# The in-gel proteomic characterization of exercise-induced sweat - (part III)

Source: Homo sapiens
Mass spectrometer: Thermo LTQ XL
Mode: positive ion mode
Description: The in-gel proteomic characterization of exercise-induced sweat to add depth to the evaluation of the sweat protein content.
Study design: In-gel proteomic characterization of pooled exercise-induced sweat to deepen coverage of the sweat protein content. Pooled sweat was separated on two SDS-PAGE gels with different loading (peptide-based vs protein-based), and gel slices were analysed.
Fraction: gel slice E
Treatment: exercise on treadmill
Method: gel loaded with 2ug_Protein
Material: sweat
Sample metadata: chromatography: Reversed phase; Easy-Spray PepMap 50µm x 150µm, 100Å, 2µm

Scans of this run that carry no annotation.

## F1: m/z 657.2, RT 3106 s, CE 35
- MZ 186.0 INT 0.03
- MZ 204.0 INT 0.30
- MZ 274.1 INT 0.14
- MZ 291.9 INT 0.10
- MZ 366.1 INT 1.00
- MZ 453.8 INT 0.02
- MZ 543.0 INT 0.03
- MZ 562.6 INT 0.04
- MZ 581.3 INT 0.02
- MZ 598.1 INT 0.04
- MZ 612.5 INT 0.04
- MZ 621.1 INT 0.03
- MZ 637.1 INT 0.03
- MZ 638.1 INT 0.06
- MZ 639.2 INT 0.11
- MZ 647.7 INT 0.03

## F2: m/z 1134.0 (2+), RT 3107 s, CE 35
- MZ 569.5 INT 0.33
- MZ 870.5 INT 0.37
- MZ 886.5 INT 0.18
- MZ 983.4 INT 0.19
- MZ 999.6 INT 0.29
- MZ 1019.0 INT 0.16
- MZ 1021.4 INT 0.18
- MZ 1022.5 INT 0.15
- MZ 1023.6 INT 0.26
- MZ 1027.8 INT 0.81
- MZ 1039.5 INT 0.33
- MZ 1054.5 INT 0.16
- MZ 1092.8 INT 0.15
- MZ 1102.1 INT 0.23
- MZ 1102.9 INT 0.18
- MZ 1113.9 INT 0.16
- MZ 1228.6 INT 0.90
- MZ 1229.7 INT 0.32
- MZ 1244.6 INT 0.38
- MZ 1245.6 INT 0.15
- MZ 1343.5 INT 0.18
- MZ 1672.8 INT 1.00
- MZ 1673.9 INT 0.76
- MZ 1696.6 INT 0.15
- MZ 1698.7 INT 0.19
- MZ 1759.9 INT 0.85
- MZ 1761.0 INT 0.24
- MZ 1992.7 INT 0.27

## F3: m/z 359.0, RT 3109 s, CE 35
- MZ 245.0 INT 0.03
- MZ 257.2 INT 0.04
- MZ 265.1 INT 0.03
- MZ 267.2 INT 0.03
- MZ 268.1 INT 0.07
- MZ 269.1 INT 0.21
- MZ 270.1 INT 0.33
- MZ 271.1 INT 0.14
- MZ 279.4 INT 0.03
- MZ 282.5 INT 0.04
- MZ 287.2 INT 0.07
- MZ 298.2 INT 0.03
- MZ 302.2 INT 0.03
- MZ 313.2 INT 0.06
- MZ 315.0 INT 0.09
- MZ 317.3 INT 0.03
- MZ 318.0 INT 0.07
- MZ 324.0 INT 0.03
- MZ 326.4 INT 0.03
- MZ 327.1 INT 0.07
- MZ 330.1 INT 0.03
- MZ 331.1 INT 0.05
- MZ 339.0 INT 0.04
- MZ 340.5 INT 0.44
- MZ 341.1 INT 1.00
- MZ 342.1 INT 0.07
- MZ 343.2 INT 0.03
- MZ 358.7 INT 0.11

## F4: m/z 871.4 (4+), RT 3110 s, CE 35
- MZ 544.5 INT 0.59
- MZ 675.8 INT 0.09
- MZ 728.3 INT 0.12
- MZ 734.9 INT 0.09
- MZ 756.9 INT 0.11
- MZ 765.9 INT 0.22
- MZ 798.9 INT 0.47
- MZ 799.6 INT 0.45
- MZ 806.4 INT 0.56
- MZ 807.5 INT 0.25
- MZ 813.7 INT 0.09
- MZ 825.2 INT 0.10
- MZ 852.6 INT 0.46
- MZ 853.4 INT 0.18
- MZ 861.7 INT 0.16
- MZ 971.4 INT 0.23
- MZ 979.7 INT 0.13
- MZ 992.9 INT 0.11
- MZ 1047.6 INT 0.13
- MZ 1055.8 INT 0.22
- MZ 1087.6 INT 0.67
- MZ 1088.6 INT 0.14
- MZ 1117.6 INT 0.09
- MZ 1133.5 INT 0.11
- MZ 1148.6 INT 0.47
- MZ 1149.3 INT 0.10
- MZ 1198.1 INT 1.00
- MZ 1198.9 INT 0.36

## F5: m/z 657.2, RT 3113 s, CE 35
- MZ 204.0 INT 0.38
- MZ 274.1 INT 0.13
- MZ 292.1 INT 0.13
- MZ 366.2 INT 1.00
- MZ 520.9 INT 0.03
- MZ 598.1 INT 0.04
- MZ 611.2 INT 0.03
- MZ 619.2 INT 0.02
- MZ 621.2 INT 0.02
- MZ 629.2 INT 0.03
- MZ 636.8 INT 0.03
- MZ 638.8 INT 0.07
- MZ 639.4 INT 0.07

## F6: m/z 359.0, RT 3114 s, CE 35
- MZ 231.9 INT 0.02
- MZ 245.8 INT 0.02
- MZ 265.0 INT 0.05
- MZ 268.4 INT 0.11
- MZ 269.2 INT 0.09
- MZ 270.0 INT 0.13
- MZ 271.0 INT 0.07
- MZ 299.1 INT 0.03
- MZ 313.1 INT 0.04
- MZ 314.3 INT 0.03
- MZ 315.2 INT 0.05
- MZ 318.1 INT 0.05
- MZ 323.0 INT 0.04
- MZ 326.5 INT 0.04
- MZ 327.2 INT 0.07
- MZ 330.5 INT 0.03
- MZ 332.3 INT 0.03
- MZ 338.9 INT 0.06
- MZ 341.0 INT 1.00
- MZ 342.2 INT 0.04
- MZ 343.1 INT 0.03
- MZ 358.9 INT 0.07

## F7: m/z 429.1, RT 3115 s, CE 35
- MZ 319.0 INT 0.05
- MZ 335.1 INT 0.03
- MZ 341.1 INT 1.00
- MZ 358.3 INT 0.09
- MZ 359.0 INT 0.05
- MZ 393.1 INT 0.03
- MZ 410.1 INT 0.06
- MZ 411.1 INT 0.09

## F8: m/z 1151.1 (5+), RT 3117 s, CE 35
- MZ 657.1 INT 0.08
- MZ 989.3 INT 0.07
- MZ 1055.5 INT 0.03
- MZ 1074.4 INT 0.04
- MZ 1093.2 INT 0.03
- MZ 1101.8 INT 0.04
- MZ 1124.8 INT 0.06
- MZ 1130.0 INT 0.03
- MZ 1139.9 INT 0.04
- MZ 1161.6 INT 0.04
- MZ 1202.0 INT 0.45
- MZ 1234.1 INT 0.23
- MZ 1238.1 INT 0.10
- MZ 1257.2 INT 0.03
- MZ 1262.7 INT 0.04
- MZ 1274.2 INT 0.07
- MZ 1274.9 INT 1.00
- MZ 1276.2 INT 0.04
- MZ 1293.4 INT 0.24
- MZ 1347.8 INT 0.06
- MZ 1366.1 INT 0.37
- MZ 1372.6 INT 0.05
- MZ 1426.5 INT 0.04
- MZ 1431.6 INT 0.04
- MZ 1432.6 INT 0.04
- MZ 1470.3 INT 0.05
- MZ 1480.2 INT 0.07
- MZ 1481.0 INT 0.07

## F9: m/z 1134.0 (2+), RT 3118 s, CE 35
- MZ 553.5 INT 0.27
- MZ 799.3 INT 0.22
- MZ 837.2 INT 0.41
- MZ 870.6 INT 0.57
- MZ 880.7 INT 0.34
- MZ 954.3 INT 0.37
- MZ 983.5 INT 0.68
- MZ 1021.5 INT 0.25
- MZ 1023.3 INT 0.28
- MZ 1027.8 INT 0.86
- MZ 1039.4 INT 0.23
- MZ 1061.1 INT 0.26
- MZ 1092.8 INT 0.41
- MZ 1102.3 INT 0.48
- MZ 1104.5 INT 0.31
- MZ 1120.3 INT 0.23
- MZ 1226.8 INT 0.23
- MZ 1228.6 INT 1.00
- MZ 1229.6 INT 0.48
- MZ 1244.6 INT 0.38
- MZ 1287.8 INT 0.39
- MZ 1344.7 INT 0.38
- MZ 1365.5 INT 0.31
- MZ 1672.8 INT 0.94
- MZ 1673.7 INT 0.63
- MZ 1759.7 INT 0.75
- MZ 1760.8 INT 0.31
- MZ 1906.9 INT 0.25

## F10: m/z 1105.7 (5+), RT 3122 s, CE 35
- MZ 741.5 INT 0.41
- MZ 942.3 INT 0.27
- MZ 1051.4 INT 0.24
- MZ 1060.0 INT 0.29
- MZ 1066.4 INT 0.39
- MZ 1068.6 INT 0.30
- MZ 1069.3 INT 0.33
- MZ 1070.7 INT 0.31
- MZ 1076.1 INT 0.30
- MZ 1083.2 INT 0.40
- MZ 1084.0 INT 0.42
- MZ 1087.0 INT 0.39
- MZ 1087.7 INT 0.81
- MZ 1145.6 INT 0.27
- MZ 1175.0 INT 0.24
- MZ 1243.8 INT 0.51
- MZ 1281.5 INT 0.35
- MZ 1283.8 INT 0.52
- MZ 1302.5 INT 0.55
- MZ 1315.4 INT 0.29
- MZ 1348.2 INT 0.24
- MZ 1349.7 INT 0.28
- MZ 1351.7 INT 0.44
- MZ 1355.6 INT 0.30
- MZ 1385.6 INT 1.00
- MZ 1459.9 INT 0.30
- MZ 1468.3 INT 0.32
- MZ 1637.3 INT 0.28

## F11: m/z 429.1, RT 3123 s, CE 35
- MZ 318.9 INT 0.04
- MZ 335.1 INT 0.03
- MZ 341.0 INT 1.00
- MZ 358.5 INT 0.11
- MZ 393.0 INT 0.04
- MZ 410.2 INT 0.04
- MZ 411.1 INT 0.09

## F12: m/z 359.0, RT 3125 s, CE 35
- MZ 232.0 INT 0.02
- MZ 244.8 INT 0.03
- MZ 264.9 INT 0.06
- MZ 268.1 INT 0.09
- MZ 269.1 INT 0.19
- MZ 270.1 INT 0.23
- MZ 271.1 INT 0.07
- MZ 272.1 INT 0.02
- MZ 287.0 INT 0.05
- MZ 288.0 INT 0.05
- MZ 288.9 INT 0.02
- MZ 299.2 INT 0.03
- MZ 302.5 INT 0.02
- MZ 312.9 INT 0.04
- MZ 314.6 INT 0.05
- MZ 318.1 INT 0.04
- MZ 322.3 INT 0.02
- MZ 324.2 INT 0.03
- MZ 326.9 INT 0.12
- MZ 330.2 INT 0.02
- MZ 331.2 INT 0.02
- MZ 336.3 INT 0.03
- MZ 339.2 INT 0.03
- MZ 340.5 INT 0.22
- MZ 341.1 INT 1.00
- MZ 342.0 INT 0.05
- MZ 358.8 INT 0.08
